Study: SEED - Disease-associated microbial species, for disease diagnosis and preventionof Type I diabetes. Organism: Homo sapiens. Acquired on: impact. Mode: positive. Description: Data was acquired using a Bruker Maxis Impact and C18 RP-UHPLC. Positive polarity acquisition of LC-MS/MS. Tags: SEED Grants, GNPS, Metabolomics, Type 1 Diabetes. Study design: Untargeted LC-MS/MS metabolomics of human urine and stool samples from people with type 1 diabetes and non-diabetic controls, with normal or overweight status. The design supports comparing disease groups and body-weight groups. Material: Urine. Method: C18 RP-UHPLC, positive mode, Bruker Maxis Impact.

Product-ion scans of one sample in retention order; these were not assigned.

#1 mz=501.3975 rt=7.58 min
235.1040 1
281.1873 2
309.1810 1
319.2092 2
337.2216 13
338.2237 2
355.2319 2
393.2513 1
443.3573 2
485.3711 1
498.3870 1
499.1935 1
499.3936 7
501.3985 100

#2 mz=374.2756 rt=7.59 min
81.0734 6
95.0900 7
109.1061 4
131.0077 24
149.0190 29
167.0305 15
197.1291 8
206.1343 5
263.2492 4
319.2093 21
320.2127 4
337.2208 100
338.2242 18
355.2325 15

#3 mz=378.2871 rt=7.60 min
81.0735 14
89.0639 28
133.0936 17
134.9991 10
149.0174 17
153.0111 15
171.0232 10
195.1322 15
337.2233 18
338.2221 21
339.2195 9
341.2143 43
342.2141 10
378.2887 100

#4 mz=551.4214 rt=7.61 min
131.0074 14
149.0192 23
167.0301 13
197.1297 30
206.1344 29
243.1546 16
263.2502 10
319.2094 15
337.2205 80
338.2250 15
355.2322 11
374.2758 100
374.7773 56
375.2791 16

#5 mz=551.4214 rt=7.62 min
131.0072 12
149.0186 19
167.0309 11
197.1294 30
206.1346 27
243.1553 14
263.2484 11
319.2083 11
337.2206 69
338.2235 13
374.2753 100
374.7770 53
375.2801 14
548.3849 10

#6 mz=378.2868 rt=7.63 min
89.0632 12
95.0881 10
131.0085 14
133.0913 9
135.0017 14
149.0206 9
153.0109 12
323.2049 9
335.2004 10
337.2195 20
338.2232 24
339.2267 18
341.2156 33
378.2870 100

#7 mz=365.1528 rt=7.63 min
81.0733 6
163.0858 5
207.0763 6
303.2352 5
317.1957 4
321.2413 20
322.2446 6
323.2428 4
335.2033 6
339.2538 12
362.2520 5
363.2402 3
363.3123 3
365.1536 100

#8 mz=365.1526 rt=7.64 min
133.1085 4
207.0607 4
207.0815 6
243.1120 6
303.2321 6
317.1935 6
321.2414 36
322.2447 10
335.1993 7
337.2208 6
339.2547 12
340.2552 9
362.7545 4
365.1532 100

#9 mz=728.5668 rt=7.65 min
197.1292 7
206.1346 7
243.1548 6
319.2093 2
337.2205 11
337.2879 2
374.2753 100
374.7772 52
375.2780 16
375.7797 3
376.2727 3
377.2832 83
378.2864 14
393.2487 3

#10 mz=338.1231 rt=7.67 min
81.0746 37
93.0749 17
95.0886 28
109.1057 27
131.0069 62
133.1049 19
149.0187 63
167.0312 31
193.1342 15
251.0911 15
253.1211 18
317.1934 30
335.2048 49
338.1203 100

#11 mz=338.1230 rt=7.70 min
93.0751 8
109.1071 11
149.0212 12
167.0254 11
317.1945 9
338.1252 100

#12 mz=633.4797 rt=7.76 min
261.1168 1
262.1259 1
317.2234 1
337.2492 1
339.2664 2
409.1442 1
410.1419 1
508.2237 1
613.4656 1
630.2648 4
630.4594 3
631.2678 2
631.4764 14
633.4804 100

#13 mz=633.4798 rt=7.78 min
261.1191 1
317.2188 1
337.1201 1
337.2509 1
339.2623 2
353.2469 1
410.1436 1
577.4091 1
613.4705 1
630.2643 2
630.4646 3
631.2625 1
631.4776 12
633.4807 100

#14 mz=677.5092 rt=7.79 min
280.2034 1
337.1198 8
338.1255 2
365.1515 17
366.1545 3
674.4233 1
674.4756 1
674.5153 1
675.4795 2
677.5083 100

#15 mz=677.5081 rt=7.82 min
109.1078 1
126.0274 1
280.2020 2
337.1190 12
338.1249 3
365.1523 22
366.1555 5
421.2418 1
657.4907 1
659.4561 1
674.4573 2
675.4900 4
675.9601 1
677.5080 100

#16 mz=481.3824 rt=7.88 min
81.0739 3
91.0578 3
93.0720 3
95.0884 4
221.1216 4
329.2632 3
333.2078 3
451.3712 4
478.2761 4
478.3581 4
479.3366 24
479.3659 30
479.8226 3
481.3845 100

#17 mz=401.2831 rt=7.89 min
81.0741 4
105.0365 5
113.0645 5
121.1072 5
123.1216 5
163.0820 8
245.2368 4
311.2031 20
329.2142 19
330.2169 6
398.3503 7
399.2475 4
399.3240 100
401.2826 72

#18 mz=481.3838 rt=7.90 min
101.0647 2
107.0901 4
109.1068 3
133.0928 2
191.1075 2
221.1228 4
329.2563 2
331.2389 2
478.2520 5
478.3589 3
479.2747 7
479.3378 18
479.3655 25
481.3837 100

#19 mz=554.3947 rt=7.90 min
131.0759 1
133.0912 1
235.2175 1
299.2086 4
300.2125 1
331.2022 2
535.3535 1
537.3754 2
551.2782 2
551.3969 5
551.8837 2
552.3727 2
552.4036 2
554.3937 100

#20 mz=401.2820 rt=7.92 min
95.0897 8
105.0369 4
119.0902 5
121.1066 7
133.1069 5
161.1038 5
161.1394 7
163.0835 8
173.1023 6
311.2042 6
381.3287 8
399.2553 6
399.3250 100
401.2820 55

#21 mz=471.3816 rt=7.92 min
95.0894 2
125.0992 2
189.1218 2
245.2393 2
307.1211 2
313.2179 2
331.2262 3
363.1876 4
401.2791 5
437.3607 3
453.3392 2
469.3491 8
469.3940 16
471.3834 100

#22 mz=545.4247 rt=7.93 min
95.0876 1
121.1074 1
133.1058 1
135.1201 1
149.1391 1
331.2283 1
337.1168 2
389.2686 2
447.3077 1
505.3568 1
542.3981 2
543.3599 2
543.3986 3
545.4235 100

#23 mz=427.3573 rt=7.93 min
81.0720 3
95.0887 4
109.1041 5
145.1098 3
147.1225 3
151.0798 3
155.1144 5
165.0975 4
267.1844 3
367.2076 6
368.2065 4
425.2731 3
425.3201 24
427.3553 100

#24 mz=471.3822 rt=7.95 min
109.1073 2
159.1244 3
189.1188 3
307.1257 3
313.2170 3
331.2272 6
363.1851 3
369.3344 2
401.2789 2
411.3386 2
437.3573 2
469.3367 6
469.3929 18
471.3829 100

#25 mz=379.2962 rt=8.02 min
112.0296 7
149.0712 4
223.0607 4
319.2024 18
320.2072 5
321.2196 5
337.2176 100
338.2236 23
339.2350 24
355.2293 10
357.2428 10
377.2505 5
377.2835 6
379.2966 8

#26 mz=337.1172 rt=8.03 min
81.0739 5
95.0881 3
107.0897 2
131.0052 4
135.1198 3
143.0070 3
189.0134 3
319.2130 11
333.1658 2
335.1987 6
337.1188 100

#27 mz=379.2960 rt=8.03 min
319.2068 19
320.2088 4
337.2171 100
338.2184 23
339.2216 6
355.2310 15
356.2315 5
357.2403 3
377.2811 9
377.3197 4
379.2968 81

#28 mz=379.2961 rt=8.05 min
112.0320 5
131.0052 7
149.0177 9
167.0279 7
319.2049 9
321.2227 3
337.2183 43
338.2214 7
339.2341 28
340.2394 15
355.2335 4
357.2419 7
358.2440 8
379.2954 100

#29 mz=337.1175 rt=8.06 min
93.0703 3
189.0108 3
319.2007 6
335.1983 11
337.1173 100

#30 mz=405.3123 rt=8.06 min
105.0365 7
112.0340 7
131.0066 8
149.0187 13
163.0828 21
223.0607 8
319.2071 18
337.2175 100
338.2214 15
339.2324 36
355.2276 16
357.2442 17
403.2964 84
405.3117 82
